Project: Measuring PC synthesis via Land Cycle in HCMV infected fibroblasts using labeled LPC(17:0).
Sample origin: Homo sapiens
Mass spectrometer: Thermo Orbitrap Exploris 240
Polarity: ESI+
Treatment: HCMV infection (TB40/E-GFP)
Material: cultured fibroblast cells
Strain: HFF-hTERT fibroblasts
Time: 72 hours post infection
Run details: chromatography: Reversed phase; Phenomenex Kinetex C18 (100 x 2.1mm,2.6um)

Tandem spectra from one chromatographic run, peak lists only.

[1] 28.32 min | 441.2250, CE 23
add_peak(88.9779, 0.047)
add_peak(94.8814, 0.043)
add_peak(202.0893, 0.083)
add_peak(211.1928, 0.050)
add_peak(228.9701, 0.045)
add_peak(271.2110, 0.042)
add_peak(294.6966, 0.044)
add_peak(434.1243, 0.048)
add_peak(441.2242, 1.000)

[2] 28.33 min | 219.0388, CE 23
add_peak(66.9557, 0.173)
add_peak(157.9484, 0.197)
add_peak(219.0378, 1.000)

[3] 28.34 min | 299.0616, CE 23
add_peak(76.8881, 0.635)
add_peak(80.0210, 0.657)
add_peak(91.9357, 0.605)
add_peak(225.1284, 1.000)

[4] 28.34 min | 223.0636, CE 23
add_peak(51.7739, 0.189)
add_peak(62.9319, 0.188)
add_peak(64.6201, 0.167)
add_peak(78.5137, 0.193)
add_peak(113.1640, 0.193)
add_peak(117.2817, 0.181)
add_peak(120.5711, 0.182)
add_peak(125.3668, 0.207)
add_peak(223.0639, 1.000)

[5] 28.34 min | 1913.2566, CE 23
add_peak(196.4175, 0.613)
add_peak(202.0893, 1.000)
add_peak(246.1250, 0.468)
add_peak(280.6143, 0.599)
add_peak(303.8502, 0.504)
add_peak(367.3315, 0.469)
add_peak(396.4203, 0.491)
add_peak(594.6501, 0.529)
add_peak(674.5934, 0.568)
add_peak(1225.3633, 0.520)
add_peak(1459.9535, 0.592)
add_peak(1501.1720, 0.521)
add_peak(1588.7393, 0.642)

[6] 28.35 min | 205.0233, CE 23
add_peak(88.9781, 0.188)
add_peak(138.8522, 0.089)
add_peak(205.0229, 1.000)

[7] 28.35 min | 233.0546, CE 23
add_peak(53.9263, 0.145)
add_peak(85.8772, 0.114)
add_peak(88.9783, 0.158)
add_peak(202.0894, 0.260)
add_peak(233.0545, 1.000)

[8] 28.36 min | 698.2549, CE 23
add_peak(75.1104, 0.462)
add_peak(103.1062, 0.512)
add_peak(158.8176, 0.471)
add_peak(164.9203, 0.460)
add_peak(228.9617, 1.000)
add_peak(239.0949, 0.467)
add_peak(249.9491, 0.426)
add_peak(323.8651, 0.467)
add_peak(536.9293, 0.398)
add_peak(537.8699, 0.424)

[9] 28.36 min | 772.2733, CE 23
add_peak(80.9480, 0.968)
add_peak(107.9670, 0.801)
add_peak(113.9405, 0.596)
add_peak(135.9880, 0.526)
add_peak(137.0493, 0.575)
add_peak(202.0892, 1.000)
add_peak(235.2867, 0.610)
add_peak(237.0369, 0.659)
add_peak(321.8340, 0.625)
add_peak(425.2541, 0.603)
add_peak(529.9160, 0.612)
add_peak(558.7848, 0.650)
add_peak(707.9517, 0.553)

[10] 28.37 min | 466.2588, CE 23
add_peak(62.0881, 0.441)
add_peak(128.1518, 0.502)
add_peak(173.9931, 0.486)
add_peak(202.0894, 1.000)
add_peak(228.9668, 0.521)

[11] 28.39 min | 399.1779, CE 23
add_peak(53.0586, 0.017)
add_peak(62.9117, 0.019)
add_peak(64.9875, 0.019)
add_peak(67.9497, 0.018)
add_peak(88.9779, 0.021)
add_peak(126.8580, 0.020)
add_peak(130.9324, 0.019)
add_peak(169.7953, 0.020)
add_peak(347.7209, 0.022)
add_peak(399.1776, 1.000)

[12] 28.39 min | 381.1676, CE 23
add_peak(56.9822, 0.053)
add_peak(164.1503, 0.045)
add_peak(304.8513, 0.054)
add_peak(381.1671, 1.000)

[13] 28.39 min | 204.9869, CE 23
add_peak(48.8986, 0.118)
add_peak(88.9784, 0.285)
add_peak(99.1072, 0.119)
add_peak(115.9404, 0.146)
add_peak(202.0893, 0.266)
add_peak(204.9868, 1.000)

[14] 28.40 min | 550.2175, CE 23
add_peak(88.9782, 0.891)
add_peak(135.0757, 0.812)
add_peak(183.8051, 0.842)
add_peak(313.7472, 0.904)
add_peak(371.4179, 1.000)

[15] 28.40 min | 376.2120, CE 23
add_peak(57.0408, 0.643)
add_peak(81.9396, 0.619)
add_peak(86.9541, 0.594)
add_peak(88.9782, 0.947)
add_peak(228.9631, 1.000)
add_peak(268.8136, 0.590)
add_peak(376.2142, 0.754)

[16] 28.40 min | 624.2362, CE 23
add_peak(89.0558, 0.826)
add_peak(132.9121, 0.799)
add_peak(413.2946, 1.000)
add_peak(415.3193, 0.983)

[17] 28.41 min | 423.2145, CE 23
add_peak(50.9858, 0.097)
add_peak(91.9837, 0.085)
add_peak(185.0239, 0.082)
add_peak(228.9679, 0.105)
add_peak(264.2679, 0.087)
add_peak(404.9638, 0.092)
add_peak(423.2134, 1.000)

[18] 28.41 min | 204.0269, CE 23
add_peak(75.9588, 0.118)
add_peak(132.9509, 0.134)
add_peak(202.0779, 0.737)
add_peak(204.0268, 1.000)

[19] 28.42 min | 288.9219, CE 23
add_peak(90.9766, 0.253)
add_peak(112.1046, 0.142)
add_peak(136.1300, 0.157)
add_peak(168.9891, 0.157)
add_peak(185.9345, 0.159)
add_peak(189.8922, 0.193)
add_peak(190.1075, 0.168)
add_peak(202.0777, 1.000)
add_peak(228.9695, 0.229)

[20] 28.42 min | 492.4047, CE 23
add_peak(61.4880, 0.135)
add_peak(64.1067, 0.135)
add_peak(74.4752, 0.127)
add_peak(78.7296, 0.135)
add_peak(83.1544, 0.124)
add_peak(88.5184, 0.124)
add_peak(89.3467, 0.126)
add_peak(90.5906, 0.124)
add_peak(99.7371, 0.174)
add_peak(117.9443, 0.137)
add_peak(143.7940, 0.127)
add_peak(153.3441, 0.133)
add_peak(163.3279, 0.146)
add_peak(202.0778, 1.000)
add_peak(346.6113, 0.132)
add_peak(423.7472, 0.147)
add_peak(456.6082, 0.132)

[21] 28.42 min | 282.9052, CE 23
add_peak(63.0170, 0.138)
add_peak(202.0776, 1.000)

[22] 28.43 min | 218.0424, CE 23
add_peak(100.1356, 0.157)
add_peak(152.9244, 0.142)
add_peak(202.0776, 1.000)
add_peak(203.0821, 0.137)
add_peak(218.0424, 0.638)

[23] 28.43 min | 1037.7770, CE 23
add_peak(202.0777, 1.000)
add_peak(482.2229, 0.176)
add_peak(801.3561, 0.193)
add_peak(824.5522, 0.197)

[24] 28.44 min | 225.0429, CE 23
add_peak(61.9930, 0.147)
add_peak(68.9650, 0.162)
add_peak(88.9781, 0.195)
add_peak(174.0428, 0.157)
add_peak(182.9639, 0.161)
add_peak(190.9381, 0.152)
add_peak(202.0778, 1.000)
add_peak(225.0429, 0.652)

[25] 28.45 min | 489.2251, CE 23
add_peak(114.0229, 0.069)
add_peak(138.0644, 0.068)
add_peak(202.0779, 0.374)
add_peak(203.0819, 0.104)
add_peak(218.0840, 0.064)
add_peak(228.9679, 0.063)
add_peak(317.9015, 0.077)
add_peak(439.1442, 0.070)
add_peak(489.2252, 1.000)

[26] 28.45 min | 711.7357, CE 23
add_peak(88.9784, 0.247)
add_peak(106.0749, 0.214)
add_peak(147.9668, 0.233)
add_peak(158.0131, 0.219)
add_peak(202.0782, 0.902)
add_peak(207.9980, 0.257)
add_peak(228.9690, 1.000)
add_peak(267.0550, 0.197)
add_peak(513.5348, 0.218)
add_peak(569.5665, 0.191)
add_peak(677.9301, 0.236)
add_peak(685.8472, 0.280)

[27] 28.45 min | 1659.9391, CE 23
add_peak(180.2050, 0.160)
add_peak(202.0780, 1.000)
add_peak(254.9440, 0.150)
add_peak(269.6653, 0.152)
add_peak(286.5863, 0.165)
add_peak(349.3888, 0.177)
add_peak(422.5616, 0.149)
add_peak(1019.4977, 0.183)
add_peak(1050.4312, 0.196)
add_peak(1268.8995, 0.193)

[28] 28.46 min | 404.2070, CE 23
add_peak(74.0353, 0.827)
add_peak(84.9781, 0.915)
add_peak(88.9781, 0.931)
add_peak(123.9403, 0.758)
add_peak(161.8235, 1.000)
add_peak(300.2978, 0.896)
add_peak(315.0536, 0.912)
add_peak(349.4296, 0.898)

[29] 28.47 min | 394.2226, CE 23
add_peak(51.9273, 0.807)
add_peak(68.0911, 0.796)
add_peak(75.0023, 0.882)
add_peak(88.9781, 1.000)
add_peak(142.8504, 0.742)
add_peak(285.0575, 0.826)

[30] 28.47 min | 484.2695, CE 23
add_peak(69.0937, 0.941)
add_peak(69.9053, 0.833)
add_peak(82.9934, 0.842)
add_peak(83.1080, 0.839)
add_peak(84.8976, 1.000)
add_peak(208.9965, 0.953)
add_peak(239.2370, 0.939)
add_peak(296.1015, 0.879)
add_peak(346.2560, 0.960)
add_peak(376.0557, 0.921)
